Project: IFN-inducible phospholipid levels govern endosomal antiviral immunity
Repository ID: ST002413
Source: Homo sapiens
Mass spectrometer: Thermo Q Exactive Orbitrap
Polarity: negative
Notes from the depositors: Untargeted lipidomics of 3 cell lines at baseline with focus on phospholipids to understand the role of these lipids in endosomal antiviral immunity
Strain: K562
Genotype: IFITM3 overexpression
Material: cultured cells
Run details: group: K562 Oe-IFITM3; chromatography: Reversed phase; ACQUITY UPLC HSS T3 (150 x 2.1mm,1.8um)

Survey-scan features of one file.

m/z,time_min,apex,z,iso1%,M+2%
260.142,0.08,3.9e3,-,-,-
153.103,0.11,2.8e4,-,-,-
270.976,0.13,4.1e3,-,-,-
347.041,0.13,4.0e3,-,-,-
336.880,0.15,4.0e3,-,-,-
209.155,0.16,3.9e3,-,-,-
270.137,0.19,4.0e3,-,-,-
467.969,0.23,3.8e3,-,-,-
277.168,0.26,3.8e3,-,-,-
243.197,0.27,3.7e3,-,-,-
271.193,0.28,4.1e3,-,-,-
384.968,0.28,3.9e3,-,-,-
256.201,0.28,4.0e3,-,-,-
369.160,0.30,4.2e3,-,-,-
325.313,0.30,3.9e3,-,-,-
211.920,0.30,4.7e3,-,-,-
474.970,0.30,3.7e3,-,-,-
153.103,0.31,2.9e4,-,-,-
302.965,0.33,6.2e3,-,-,-
360.978,0.33,4.0e3,-,-,-
221.082,0.33,3.8e3,-,-,-
251.203,0.33,4.3e3,-,-,-
229.120,0.33,3.7e3,-,-,-
1380.998,0.36,3.9e3,-,-,-
369.926,0.36,3.7e3,-,-,-
164.071,0.38,4.1e3,-,-,-
188.093,0.39,5.0e3,-,-,-
211.063,0.39,4.1e3,-,-,-
265.218,0.39,3.7e3,-,-,-
315.183,0.40,4.3e3,-,-,-
195.103,0.42,4.1e3,-,-,-
284.163,0.44,4.0e3,-,-,-
183.067,0.44,3.8e3,-,-,-
296.163,0.45,4.8e3,-,-,-
1380.995,0.45,3.7e3,-,-,-
224.105,0.46,4.1e3,-,-,-
264.136,0.46,3.7e3,-,-,-
301.168,0.47,4.2e3,-,-,-
298.933,0.47,3.7e3,-,-,-
289.947,0.47,4.2e3,-,-,-
299.260,0.49,3.8e3,-,-,-
315.895,0.49,4.0e3,-,-,-
195.139,0.50,4.4e3,-,-,-
384.968,0.50,4.4e3,-,-,-
176.895,0.50,3.7e3,-,-,-
160.976,0.51,6.9e3,-,-,-
205.160,0.51,4.1e3,-,-,-
1365.977,0.51,3.8e3,-,-,-
243.954,0.51,3.8e3,-,-,-
249.150,0.52,4.1e3,-,-,-
1265.984,0.54,4.1e3,-,-,-
385.966,0.54,4.1e3,-,-,-
311.137,0.54,3.8e3,-,-,-
253.146,0.55,4.8e3,-,-,-
210.932,0.55,4.3e3,-,-,-
356.909,0.55,3.9e3,-,-,-
384.178,0.55,3.9e3,-,-,-
289.168,0.56,4.2e3,-,-,-
158.072,0.56,4.0e3,-,-,-
474.970,0.57,3.9e3,-,-,-
161.935,0.59,3.8e3,-,-,-
255.248,0.61,4.9e3,-,-,-
218.094,0.61,4.1e3,-,-,-
165.078,0.61,4.0e3,-,-,-
369.927,0.61,3.8e3,-,-,-
366.995,0.62,3.7e3,-,-,-
287.152,0.64,4.2e3,-,-,-
239.068,0.65,4.7e3,-,-,-
226.120,0.65,4.1e3,-,-,-
198.906,0.65,4.1e3,-,-,-
322.969,0.66,4.5e3,-,-,-
1380.997,0.66,3.7e3,-,-,-
237.975,0.67,5.2e3,-,-,-
152.035,0.67,4.0e3,-,-,-
151.062,0.67,3.8e3,-,-,-
180.103,0.68,4.4e3,-,-,-
271.193,0.68,4.4e3,-,-,-
384.178,0.68,4.1e3,-,-,-
370.925,0.68,4.1e3,-,-,-
209.155,0.69,4.6e3,-,-,-
188.093,0.69,4.3e3,-,-,-
219.089,0.69,3.9e3,-,-,-
198.089,0.69,3.8e3,-,-,-
233.105,0.70,4.1e3,-,-,-
240.206,0.70,3.9e3,-,-,-
238.157,0.72,4.4e3,-,-,-
223.109,0.72,4.2e3,-,-,-
264.136,0.72,3.8e3,-,-,-
151.087,0.73,2.0e4,-,-,-
243.136,0.73,5.4e3,-,-,-
378.951,0.73,5.1e3,-,-,-
161.083,0.73,4.3e3,-,-,-
190.986,0.73,4.2e3,-,-,-
295.265,0.73,4.0e3,-,-,-
270.976,0.73,4.0e3,-,-,-
365.933,0.73,3.8e3,-,-,-
241.073,0.74,4.8e3,-,-,-
325.313,0.75,4.2e3,-,-,-
459.920,0.76,4.7e3,-,-,-
179.860,0.76,4.2e3,-,-,-
